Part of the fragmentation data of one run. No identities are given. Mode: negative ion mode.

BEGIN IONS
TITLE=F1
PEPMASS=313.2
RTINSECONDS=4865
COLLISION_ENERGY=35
184.1 7
184.9 11
197.1 10
199.1 13
213.3 8
227.2 13
229.2 4
241.2 4
249.3 9
251.3 15
253.3 9
267.3 100
269.2 51
270.4 4
293.2 3
295.3 67
297.3 15
313.1 4
END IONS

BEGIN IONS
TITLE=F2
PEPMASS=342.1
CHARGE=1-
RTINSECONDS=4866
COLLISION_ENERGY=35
112.9 7
118.8 5
143.1 4
162.0 4
179.1 22
180.0 12
246.0 5
269.2 5
292.0 4
296.3 4
297.2 9
298.4 7
309.2 5
321.1 5
323.3 100
324.3 43
325.3 20
326.3 3
END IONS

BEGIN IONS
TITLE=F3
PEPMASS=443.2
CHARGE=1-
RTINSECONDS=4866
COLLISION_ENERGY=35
257.1 14
259.1 37
295.6 15
329.3 43
344.1 15
351.4 14
353.2 59
356.1 40
381.4 15
383.5 35
387.5 30
396.8 13
397.4 31
406.5 16
407.3 31
413.2 19
415.5 14
425.3 100
END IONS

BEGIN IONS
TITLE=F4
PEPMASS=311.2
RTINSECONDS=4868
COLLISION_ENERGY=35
183.0 88
184.0 25
197.1 7
197.9 7
211.0 4
225.2 8
239.1 15
239.9 4
247.3 7
248.2 5
249.3 13
251.3 7
252.8 4
265.2 17
267.3 33
283.2 7
293.2 100
311.3 10
END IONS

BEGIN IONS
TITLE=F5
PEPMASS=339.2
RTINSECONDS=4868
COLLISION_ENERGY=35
170.1 3
183.0 22
184.0 5
197.0 4
239.0 3
253.2 2
270.8 2
271.5 2
275.3 5
279.3 2
293.2 3
295.2 7
309.2 3
311.3 2
321.3 100
322.0 3
323.3 15
339.5 3
END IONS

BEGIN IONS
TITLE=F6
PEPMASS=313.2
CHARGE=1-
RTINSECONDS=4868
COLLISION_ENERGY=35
93.0 4
169.3 3
171.1 4
183.1 6
185.2 12
199.3 3
227.2 3
239.1 3
241.0 10
251.3 23
253.1 12
267.4 100
269.3 58
270.5 4
277.5 7
295.2 97
296.2 4
297.2 11
END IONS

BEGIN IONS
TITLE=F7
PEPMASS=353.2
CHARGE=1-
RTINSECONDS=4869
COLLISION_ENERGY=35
171.1 1
191.2 2
195.2 2
241.2 2
259.1 21
277.3 2
283.3 1
291.5 2
293.3 1
301.2 2
303.1 2
307.2 7
309.2 7
316.1 2
317.2 7
333.4 3
335.3 100
337.2 26
END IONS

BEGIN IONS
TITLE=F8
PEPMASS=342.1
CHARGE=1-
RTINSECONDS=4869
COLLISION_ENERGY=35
100.9 3
178.9 10
179.9 8
183.2 3
185.0 3
199.1 6
231.3 2
270.1 2
279.1 6
280.4 5
281.2 3
297.2 13
298.2 8
299.2 3
323.3 100
324.2 21
325.2 18
326.3 4
END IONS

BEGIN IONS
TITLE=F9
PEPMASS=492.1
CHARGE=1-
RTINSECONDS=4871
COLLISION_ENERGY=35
209.1 2
293.1 1
363.2 1
392.0 1
402.9 2
428.6 2
431.8 1
446.6 1
454.2 49
455.2 12
456.3 100
457.2 3
462.5 2
471.0 2
473.7 2
475.4 3
END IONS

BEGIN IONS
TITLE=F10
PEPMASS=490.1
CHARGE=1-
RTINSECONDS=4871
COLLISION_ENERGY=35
394.1 1
431.3 2
432.2 2
443.3 3
444.2 2
445.9 2
452.0 2
454.2 100
455.2 4
459.4 2
472.2 4
473.0 1
END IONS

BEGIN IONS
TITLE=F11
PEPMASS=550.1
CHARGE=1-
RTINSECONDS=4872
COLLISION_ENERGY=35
201.9 19
219.9 60
255.1 4
269.0 5
454.2 100
486.3 9
495.8 4
503.8 14
504.6 5
506.9 4
509.3 5
512.3 3
513.7 12
514.4 24
518.6 13
531.7 12
532.6 7
541.2 18
END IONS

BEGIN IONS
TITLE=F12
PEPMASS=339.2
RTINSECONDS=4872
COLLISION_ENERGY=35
141.2 2
183.1 31
184.0 3
196.9 4
198.4 2
237.1 1
239.0 2
273.1 2
275.1 2
277.2 1
278.7 1
293.2 2
295.0 13
297.1 2
311.2 3
321.3 100
322.2 3
323.3 23
END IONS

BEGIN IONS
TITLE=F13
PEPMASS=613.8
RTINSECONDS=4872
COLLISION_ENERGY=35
179.0 19
282.9 17
365.3 28
498.4 21
499.8 21
505.4 32
523.4 44
524.2 63
549.4 20
556.3 30
567.1 48
568.5 16
569.8 62
570.5 32
595.5 100
596.2 29
597.9 16
604.6 65
END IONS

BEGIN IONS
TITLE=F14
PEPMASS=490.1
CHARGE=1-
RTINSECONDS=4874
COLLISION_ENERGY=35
274.2 1
328.1 1
394.2 3
426.2 1
443.2 1
444.1 3
445.4 1
452.2 2
454.2 100
455.4 2
471.5 4
472.5 3
475.2 1
481.2 2
END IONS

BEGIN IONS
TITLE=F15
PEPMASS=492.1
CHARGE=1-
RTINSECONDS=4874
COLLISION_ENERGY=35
159.9 2
294.2 2
347.0 2
429.4 2
430.4 2
431.5 2
434.0 4
445.4 10
446.4 4
448.0 2
450.3 2
454.3 44
455.3 22
456.2 100
457.1 3
462.7 3
473.8 9
483.4 3
END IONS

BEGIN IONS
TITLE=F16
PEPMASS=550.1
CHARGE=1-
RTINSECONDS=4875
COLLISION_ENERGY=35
219.8 100
394.0 12
417.5 15
427.3 14
454.3 87
481.2 13
489.1 26
490.2 23
503.2 14
504.1 30
505.7 30
506.5 20
510.3 15
512.1 15
514.2 54
531.1 11
532.3 25
535.3 35
END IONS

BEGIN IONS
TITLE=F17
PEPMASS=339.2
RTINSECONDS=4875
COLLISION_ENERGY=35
170.1 1
183.0 33
184.0 6
193.1 2
197.0 4
239.2 1
245.6 2
249.1 2
253.1 3
279.4 4
293.4 3
295.3 7
296.2 1
309.2 2
311.2 4
321.3 100
322.0 4
323.3 17
END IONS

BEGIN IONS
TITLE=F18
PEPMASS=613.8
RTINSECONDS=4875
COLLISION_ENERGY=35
267.8 14
271.0 14
313.3 23
342.6 14
413.5 24
516.0 14
553.4 16
557.9 25
567.0 60
567.6 24
569.4 49
570.5 16
571.1 23
572.2 17
577.3 14
578.3 15
595.0 46
596.2 100
END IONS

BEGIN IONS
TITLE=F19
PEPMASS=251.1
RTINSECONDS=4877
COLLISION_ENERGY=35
89.0 16
92.8 10
112.7 23
131.0 50
160.9 10
177.0 19
183.1 25
191.2 30
203.1 11
207.1 28
209.0 32
213.0 10
215.0 55
222.1 32
223.0 20
233.2 40
235.2 11
251.0 100
END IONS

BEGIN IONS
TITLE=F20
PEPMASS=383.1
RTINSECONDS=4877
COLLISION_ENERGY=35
161.0 5
210.9 3
245.0 3
285.5 4
303.4 14
304.6 4
315.3 3
320.7 4
323.2 42
325.2 3
337.1 4
338.1 3
339.3 10
341.2 100
346.1 4
347.2 3
365.4 20
374.4 3
END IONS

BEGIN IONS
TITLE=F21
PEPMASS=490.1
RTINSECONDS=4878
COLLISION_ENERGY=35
201.1 1
400.2 1
443.3 5
444.3 1
445.5 7
447.4 2
452.2 5
454.1 100
455.3 6
471.5 4
472.2 2
473.2 1
480.9 4
END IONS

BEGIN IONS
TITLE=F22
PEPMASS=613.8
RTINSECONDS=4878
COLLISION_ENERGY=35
356.2 17
387.2 18
433.4 41
457.2 15
473.9 24
523.7 25
553.3 23
554.3 25
567.9 63
568.6 14
569.8 45
578.5 15
581.3 11
585.0 12
590.9 45
595.1 36
596.0 15
604.9 100
END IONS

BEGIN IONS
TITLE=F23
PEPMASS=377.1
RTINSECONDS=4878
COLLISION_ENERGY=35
161.0 10
183.1 16
197.0 11
212.3 7
222.9 6
234.9 8
263.1 7
289.3 14
297.2 7
314.5 6
317.0 9
323.4 8
331.0 24
333.0 59
340.1 11
341.2 100
358.3 20
359.2 70
END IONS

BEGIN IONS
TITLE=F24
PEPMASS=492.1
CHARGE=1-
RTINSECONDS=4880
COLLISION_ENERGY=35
375.3 1
396.5 1
404.5 2
423.9 2
426.5 2
445.6 4
448.2 7
449.2 1
454.3 34
455.4 11
456.3 100
457.1 2
470.7 5
473.3 2
474.2 10
475.1 2
483.7 2
484.5 2
END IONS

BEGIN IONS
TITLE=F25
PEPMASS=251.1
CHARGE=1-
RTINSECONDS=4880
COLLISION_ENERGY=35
130.9 24
149.0 19
155.2 14
159.2 16
160.9 31
179.0 22
183.3 26
189.2 17
191.1 16
195.1 33
207.1 81
209.0 44
210.3 28
220.9 18
222.4 18
223.4 30
233.0 28
251.0 100
END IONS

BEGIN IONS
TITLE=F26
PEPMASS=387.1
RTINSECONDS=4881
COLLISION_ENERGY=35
132.9 2
135.0 2
157.3 2
190.8 2
300.2 1
301.0 1
325.0 2
327.3 3
329.7 1
341.3 100
343.1 3
351.4 6
353.2 1
359.6 2
368.5 2
369.4 13
371.4 12
372.5 3
END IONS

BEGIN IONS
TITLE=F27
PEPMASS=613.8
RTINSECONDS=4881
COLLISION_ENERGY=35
233.1 13
244.0 15
280.2 23
321.2 27
341.3 14
371.0 25
500.0 17
511.1 17
525.9 12
528.1 26
551.1 22
564.8 19
567.0 28
568.0 100
569.1 22
570.2 33
595.1 57
604.3 16
END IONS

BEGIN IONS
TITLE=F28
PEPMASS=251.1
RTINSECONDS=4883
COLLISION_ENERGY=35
113.0 12
125.0 11
130.9 22
155.2 7
159.1 9
163.1 9
167.3 8
179.1 14
191.2 11
205.2 19
206.9 18
208.1 13
208.9 48
215.0 36
221.9 19
223.1 17
233.2 64
251.2 100
END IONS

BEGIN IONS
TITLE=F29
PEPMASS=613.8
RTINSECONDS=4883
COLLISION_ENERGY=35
253.0 79
271.1 25
309.2 20
342.0 31
467.6 21
470.1 31
532.9 25
549.4 21
552.0 46
566.9 36
568.4 25
570.0 33
571.5 28
577.8 100
580.2 23
583.6 20
595.0 70
596.0 37
END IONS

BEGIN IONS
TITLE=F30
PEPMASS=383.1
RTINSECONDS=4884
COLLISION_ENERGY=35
179.1 8
198.9 8
227.0 4
229.4 6
236.7 3
277.1 4
297.5 4
303.3 6
313.9 4
321.4 6
323.2 68
336.5 4
337.4 15
338.3 6
339.2 21
340.6 11
341.2 100
365.1 30
END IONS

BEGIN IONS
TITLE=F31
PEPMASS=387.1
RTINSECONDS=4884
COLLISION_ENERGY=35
159.8 1
160.9 1
227.4 1
273.1 1
297.0 2
307.6 1
318.4 2
327.5 2
328.9 1
341.2 100
342.3 1
345.3 2
349.9 1
351.2 3
353.4 7
368.5 3
369.4 13
371.3 4
END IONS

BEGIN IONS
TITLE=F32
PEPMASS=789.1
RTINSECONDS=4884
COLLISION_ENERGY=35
368.0 8
409.5 15
425.2 10
446.3 9
456.7 31
458.2 100
470.2 5
531.4 7
616.6 10
631.7 10
687.7 11
699.4 9
731.3 7
742.5 20
750.6 23
752.9 12
771.0 6
772.4 5
END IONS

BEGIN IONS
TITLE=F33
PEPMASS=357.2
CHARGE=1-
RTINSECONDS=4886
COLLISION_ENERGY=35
215.3 3
241.2 2
243.1 3
257.2 2
285.4 4
293.2 4
297.3 7
299.1 3
311.1 2
313.3 6
322.5 3
323.4 13
325.2 2
337.5 2
338.6 10
339.3 100
340.3 2
341.3 12
END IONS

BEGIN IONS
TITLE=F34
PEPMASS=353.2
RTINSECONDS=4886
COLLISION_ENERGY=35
131.2 1
197.1 2
211.8 2
229.2 2
239.2 2
259.3 22
281.8 2
283.3 3
291.3 3
294.1 1
307.0 5
309.2 6
311.2 3
317.2 7
321.1 1
335.3 100
336.3 4
337.3 17
END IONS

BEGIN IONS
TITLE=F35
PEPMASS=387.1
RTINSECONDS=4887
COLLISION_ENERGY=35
184.9 4
251.1 2
287.3 2
297.3 4
313.2 4
315.3 3
319.0 3
325.2 6
327.3 3
341.3 100
343.0 2
344.5 2
350.2 2
351.3 2
367.5 3
368.6 15
369.3 9
383.0 2
END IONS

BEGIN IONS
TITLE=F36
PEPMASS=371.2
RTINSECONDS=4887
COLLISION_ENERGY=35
137.2 2
239.2 2
263.5 3
269.3 4
271.4 3
277.5 5
285.2 3
297.5 2
309.4 3
311.2 3
325.2 7
327.3 6
333.9 3
335.3 8
336.3 6
339.3 3
353.3 100
355.3 5
END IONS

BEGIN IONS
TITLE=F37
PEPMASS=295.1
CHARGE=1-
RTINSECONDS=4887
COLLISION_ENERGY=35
101.0 17
112.9 21
127.0 44
133.0 17
139.1 16
142.9 24
161.0 55
169.1 25
222.3 25
223.2 24
235.1 22
237.1 41
249.2 23
250.4 16
251.2 32
267.4 18
277.1 100
279.2 18
END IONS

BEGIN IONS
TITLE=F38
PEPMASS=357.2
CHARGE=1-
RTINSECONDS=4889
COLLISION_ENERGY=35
187.0 2
201.2 2
215.2 3
229.2 2
245.2 1
263.4 2
271.1 3
277.3 1
297.3 4
299.3 4
311.2 4
313.3 3
314.0 2
321.3 2
323.4 9
339.3 100
340.4 3
341.3 11
END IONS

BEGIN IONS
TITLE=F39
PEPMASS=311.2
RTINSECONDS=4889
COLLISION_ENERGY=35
170.0 4
182.9 100
183.9 24
197.0 7
198.0 3
212.1 3
226.0 5
239.2 10
247.4 13
248.5 3
249.3 8
253.1 4
265.2 8
267.2 28
283.2 3
292.3 6
293.2 96
311.2 7
END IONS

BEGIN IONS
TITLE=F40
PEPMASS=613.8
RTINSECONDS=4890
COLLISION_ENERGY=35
323.3 32
400.8 26
401.6 44
405.4 69
433.1 38
484.5 29
523.2 39
523.8 57
552.0 27
553.0 27
560.3 23
567.3 66
568.1 27
569.4 100
577.0 32
578.5 28
591.3 39
594.9 20
END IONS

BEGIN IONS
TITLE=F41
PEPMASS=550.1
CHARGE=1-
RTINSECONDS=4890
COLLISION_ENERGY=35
203.9 13
219.9 30
221.0 18
221.9 59
429.3 6
454.3 9
455.5 39
456.3 100
494.5 7
506.3 7
507.1 15
515.1 12
516.2 38
522.5 19
524.9 8
529.0 22
533.8 24
536.9 7
END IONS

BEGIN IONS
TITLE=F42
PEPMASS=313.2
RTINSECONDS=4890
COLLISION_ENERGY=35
183.2 4
185.0 17
197.3 7
199.1 3
241.1 3
251.3 24
252.3 3
253.5 6
255.1 3
267.2 33
269.2 27
270.2 6
277.4 5
285.2 4
293.1 3
295.0 100
297.4 7
312.9 4
END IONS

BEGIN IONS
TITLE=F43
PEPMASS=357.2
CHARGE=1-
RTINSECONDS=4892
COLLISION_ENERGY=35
185.1 1
213.3 2
229.2 5
243.2 4
257.3 2
271.3 3
273.5 2
285.3 4
297.3 2
299.2 2
311.2 1
313.2 6
321.2 2
322.1 2
323.3 15
326.9 2
339.3 100
341.3 14
END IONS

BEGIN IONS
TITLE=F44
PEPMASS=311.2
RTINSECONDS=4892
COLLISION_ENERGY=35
166.4 3
169.9 3
183.0 100
184.1 24
197.0 12
197.9 4
212.1 4
225.0 3
226.0 3
227.1 3
247.2 9
249.3 10
254.2 2
265.3 2
267.2 25
283.0 3
293.2 85
311.3 26
END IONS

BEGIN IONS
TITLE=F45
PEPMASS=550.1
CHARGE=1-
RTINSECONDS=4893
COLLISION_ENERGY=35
203.0 10
203.8 23
219.9 33
221.9 89
309.9 6
338.2 7
454.2 8
455.3 30
456.2 100
460.1 7
468.3 14
484.2 10
506.0 7
514.1 11
516.0 26
533.4 11
534.1 47
538.5 7
END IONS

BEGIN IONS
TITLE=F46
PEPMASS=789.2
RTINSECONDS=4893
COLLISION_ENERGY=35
359.4 10
456.1 23
457.3 42
458.3 100
501.1 15
563.2 6
572.6 11
623.6 16
693.3 15
701.5 5
727.4 8
742.8 88
745.3 8
752.8 9
756.6 25
770.8 48
771.7 11
773.7 7
END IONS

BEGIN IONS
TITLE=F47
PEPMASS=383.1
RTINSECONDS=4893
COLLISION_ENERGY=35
172.2 4
247.4 3
281.1 3
283.1 7
295.3 5
297.9 2
304.2 2
305.1 4
315.2 4
323.1 48
337.1 8
338.3 3
339.1 16
341.2 100
344.8 2
347.1 5
365.1 22
367.6 2
END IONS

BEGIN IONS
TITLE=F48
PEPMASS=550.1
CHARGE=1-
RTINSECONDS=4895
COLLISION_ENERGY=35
201.8 21
219.9 100
262.9 7
401.5 7
415.0 6
454.3 100
462.3 7
494.3 6
503.3 18
504.1 11
505.2 10
506.6 7
511.0 10
512.3 5
514.2 36
531.6 8
532.2 40
540.6 5
END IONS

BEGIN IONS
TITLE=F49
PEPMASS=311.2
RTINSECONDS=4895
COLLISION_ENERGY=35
183.0 100
184.0 21
197.2 10
198.1 4
213.3 2
225.1 5
226.5 4
239.2 5
240.1 5
247.4 9
249.2 17
265.4 4
266.5 3
267.3 25
268.1 5
275.4 2
293.2 58
311.3 10
END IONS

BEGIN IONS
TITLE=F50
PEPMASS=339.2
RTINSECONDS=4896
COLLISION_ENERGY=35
170.2 2
183.1 31
184.0 8
197.1 3
211.1 2
225.4 3
259.1 2
271.1 3
275.3 2
281.3 3
293.2 2
295.1 10
297.3 2
304.0 2
309.3 4
321.2 100
322.0 7
323.3 24
END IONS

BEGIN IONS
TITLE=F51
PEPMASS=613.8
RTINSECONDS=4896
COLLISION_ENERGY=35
263.9 22
283.8 16
315.5 20
341.3 25
393.4 18
412.2 32
523.4 54
528.9 40
544.9 22
551.5 20
561.3 17
567.7 57
570.0 24
577.4 24
578.0 19
595.1 100
595.9 20
596.5 16
END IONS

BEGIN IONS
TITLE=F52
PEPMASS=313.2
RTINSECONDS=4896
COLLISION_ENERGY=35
183.2 8
185.0 21
197.2 7
199.2 11
213.1 6
219.1 6
249.5 9
251.2 31
253.1 11
267.3 58
269.3 42
277.3 7
283.2 7
285.2 6
293.3 8
294.7 15
295.4 100
297.1 11
END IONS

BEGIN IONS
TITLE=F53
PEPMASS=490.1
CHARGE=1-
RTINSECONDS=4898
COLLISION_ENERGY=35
335.3 2
351.4 1
394.1 1
430.6 2
443.2 2
444.5 2
446.5 3
452.2 6
454.3 100
455.2 2
471.1 4
472.1 8
476.2 1
END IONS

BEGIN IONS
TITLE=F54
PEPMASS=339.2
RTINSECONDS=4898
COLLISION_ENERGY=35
170.2 2
183.0 27
183.9 4
197.1 2
209.2 3
251.3 2
255.3 2
270.9 3
277.0 2
277.7 2
281.2 2
292.9 3
295.2 8
303.3 2
311.4 4
321.2 100
323.3 19
339.2 6
END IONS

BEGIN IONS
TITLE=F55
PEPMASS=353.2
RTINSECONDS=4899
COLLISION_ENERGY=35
131.0 3
182.9 2
195.1 1
200.9 1
241.1 1
259.2 17
269.4 1
281.3 1
295.2 2
305.3 3
307.2 4
309.2 7
311.4 1
317.3 9
319.3 1
325.3 4
335.3 100
337.3 24
END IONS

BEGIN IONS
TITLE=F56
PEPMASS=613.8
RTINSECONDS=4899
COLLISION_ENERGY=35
212.8 27
213.8 28
271.3 46
361.3 63
362.9 49
435.2 25
518.3 38
539.7 30
546.0 44
556.3 58
569.5 39
578.5 70
580.1 24
582.0 69
586.4 80
591.0 24
595.2 100
596.1 65
END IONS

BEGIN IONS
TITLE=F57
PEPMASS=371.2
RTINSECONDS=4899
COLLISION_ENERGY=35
167.4 2
187.0 5
211.1 4
237.3 2
269.1 5
273.3 4
281.1 3
299.3 3
309.1 5
311.3 4
325.1 20
327.1 10
335.4 14
336.4 3
339.4 7
353.4 100
355.3 18
357.6 2
END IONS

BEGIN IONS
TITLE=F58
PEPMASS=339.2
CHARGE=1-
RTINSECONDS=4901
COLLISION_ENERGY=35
170.1 2
183.0 31
184.2 1
197.1 5
198.1 2
210.8 3
239.2 2
253.1 1
267.1 2
277.2 2
293.4 4
295.3 10
296.2 2
309.4 1
321.3 100
322.0 3
323.2 13
338.9 2
END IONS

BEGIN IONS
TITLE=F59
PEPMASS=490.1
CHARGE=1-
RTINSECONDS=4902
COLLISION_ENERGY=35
261.0 2
278.1 2
307.9 3
324.2 5
387.2 6
397.1 3
410.6 2
426.7 2
431.4 6
445.7 4
447.1 7
452.4 3
453.7 9
454.4 100
455.4 2
471.3 7
472.2 8
473.3 7
END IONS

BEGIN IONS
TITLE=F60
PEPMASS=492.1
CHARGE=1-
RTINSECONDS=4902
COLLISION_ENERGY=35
345.4 2
370.3 2
371.5 3
387.7 3
395.1 2
405.0 2
412.2 2
435.5 3
441.3 2
445.3 13
446.0 12
447.9 2
454.2 46
455.3 15
456.3 100
457.4 3
473.6 20
474.8 7
END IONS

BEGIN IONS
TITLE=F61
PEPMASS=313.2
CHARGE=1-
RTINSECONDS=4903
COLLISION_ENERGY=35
181.1 6
183.2 7
185.0 8
197.3 5
199.1 13
213.3 5
241.2 9
249.6 5
251.3 17
253.1 12
255.0 5
267.3 46
268.5 6
269.3 57
277.2 8
283.2 6
295.2 100
297.2 26
END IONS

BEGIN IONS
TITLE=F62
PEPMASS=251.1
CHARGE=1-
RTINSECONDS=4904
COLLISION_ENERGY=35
84.8 22
113.0 18
130.9 17
139.1 18
143.1 13
149.2 15
161.1 21
172.9 16
179.0 13
183.2 25
207.1 85
208.2 12
209.2 48
214.9 37
223.0 31
232.9 74
235.2 17
251.2 100
END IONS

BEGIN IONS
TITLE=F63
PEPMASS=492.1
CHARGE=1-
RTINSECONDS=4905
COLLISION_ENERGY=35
229.3 3
234.1 2
261.9 2
287.2 2
345.4 1
389.6 3
403.5 2
413.0 2
416.2 5
445.6 2
447.7 5
448.4 2
454.1 27
455.4 12
456.2 100
457.2 4
473.6 10
474.2 8
END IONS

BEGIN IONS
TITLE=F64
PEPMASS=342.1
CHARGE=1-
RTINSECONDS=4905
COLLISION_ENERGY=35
119.0 3
144.0 9
161.0 6
161.9 3
179.1 11
180.1 10
185.1 4
199.1 5
222.1 4
279.5 7
281.9 3
297.1 9
298.2 19
305.4 4
323.3 100
324.3 44
325.3 20
326.5 10
END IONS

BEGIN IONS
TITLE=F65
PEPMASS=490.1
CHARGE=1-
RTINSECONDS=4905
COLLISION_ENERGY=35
250.8 1
274.8 2
277.9 1
310.5 1
400.5 1
422.3 2
431.1 3
443.3 8
444.2 2
445.6 1
446.4 2
452.2 2
454.2 100
455.2 2
463.1 2
471.8 6
472.5 10
473.3 4
END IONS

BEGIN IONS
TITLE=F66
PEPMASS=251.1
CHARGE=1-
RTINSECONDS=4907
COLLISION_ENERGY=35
96.9 21
100.9 14
112.9 10
143.1 10
150.9 11
178.9 12
182.8 19
185.0 15
188.8 9
191.5 19
206.2 16
207.0 40
207.9 11
209.1 76
215.0 11
223.2 65
233.2 76
251.2 100
END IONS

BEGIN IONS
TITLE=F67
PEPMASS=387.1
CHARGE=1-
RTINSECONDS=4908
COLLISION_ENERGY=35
161.0 3
243.2 4
249.0 3
257.3 1
267.1 1
297.2 6
302.0 2
307.1 2
313.2 2
315.4 2
327.3 2
341.3 100
343.0 5
351.1 2
353.5 3
365.5 2
369.1 22
371.3 4
END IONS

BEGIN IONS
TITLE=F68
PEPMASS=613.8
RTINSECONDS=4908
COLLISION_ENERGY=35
317.2 22
330.8 19
366.2 16
404.5 10
460.6 11
509.6 13
513.8 9
523.3 20
533.2 10
539.6 8
540.3 9
567.1 29
577.1 28
578.2 10
587.5 27
595.5 100
596.2 11
597.8 8
END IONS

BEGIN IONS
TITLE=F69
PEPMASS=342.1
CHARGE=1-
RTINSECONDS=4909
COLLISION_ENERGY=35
113.9 3
142.8 8
144.0 3
179.0 17
179.9 9
184.2 3
199.2 3
213.1 2
221.9 2
266.9 2
279.3 2
283.0 2
297.6 9
305.4 3
323.3 100
324.4 33
325.4 18
326.3 11
END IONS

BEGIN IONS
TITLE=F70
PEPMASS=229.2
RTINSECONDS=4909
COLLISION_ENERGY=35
74.8 8
111.2 3
116.8 10
127.1 8
140.9 4
157.1 3
167.0 14
169.3 22
171.0 6
183.1 28
185.1 36
193.0 4
200.0 6
201.1 10
202.9 4
209.2 7
211.1 100
213.1 15
END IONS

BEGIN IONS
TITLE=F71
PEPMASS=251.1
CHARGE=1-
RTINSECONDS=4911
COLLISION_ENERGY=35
101.0 15
112.9 12
130.9 12
155.0 16
160.9 34
165.2 19
173.0 12
177.0 20
183.2 15
195.2 19
207.0 61
209.1 41
215.0 18
222.0 12
223.2 17
233.1 31
235.0 12
251.2 100
END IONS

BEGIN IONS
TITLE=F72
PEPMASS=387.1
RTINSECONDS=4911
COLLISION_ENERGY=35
277.3 3
291.2 2
295.5 2
312.8 1
315.4 2
325.1 3
327.2 4
341.2 100
343.3 1
351.3 5
353.3 3
355.6 2
358.7 2
363.5 1
368.8 20
369.5 12
371.3 5
383.6 2
END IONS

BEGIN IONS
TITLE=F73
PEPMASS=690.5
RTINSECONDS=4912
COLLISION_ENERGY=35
250.2 26
293.2 11
384.5 18
404.8 24
428.5 12
457.3 21
464.8 11
514.1 13
528.3 87
581.3 11
622.4 17
638.8 65
644.1 20
654.4 100
667.6 51
672.2 94
673.5 34
690.9 10
END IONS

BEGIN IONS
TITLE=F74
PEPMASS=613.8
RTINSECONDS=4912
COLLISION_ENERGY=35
226.9 13
271.2 11
323.2 13
412.4 22
418.0 13
456.9 13
498.4 16
550.4 30
554.0 15
563.1 11
567.6 14
570.3 16
575.2 17
577.0 18
578.0 15
579.6 15
595.3 100
596.2 30
END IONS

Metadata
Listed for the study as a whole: food metagenome, blank sample
Mass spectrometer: LTQ-FT (Thermo Fisher Scientific)
Sample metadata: organism: food metagenome; food: Lactic acid bacteria beverages
Dataset: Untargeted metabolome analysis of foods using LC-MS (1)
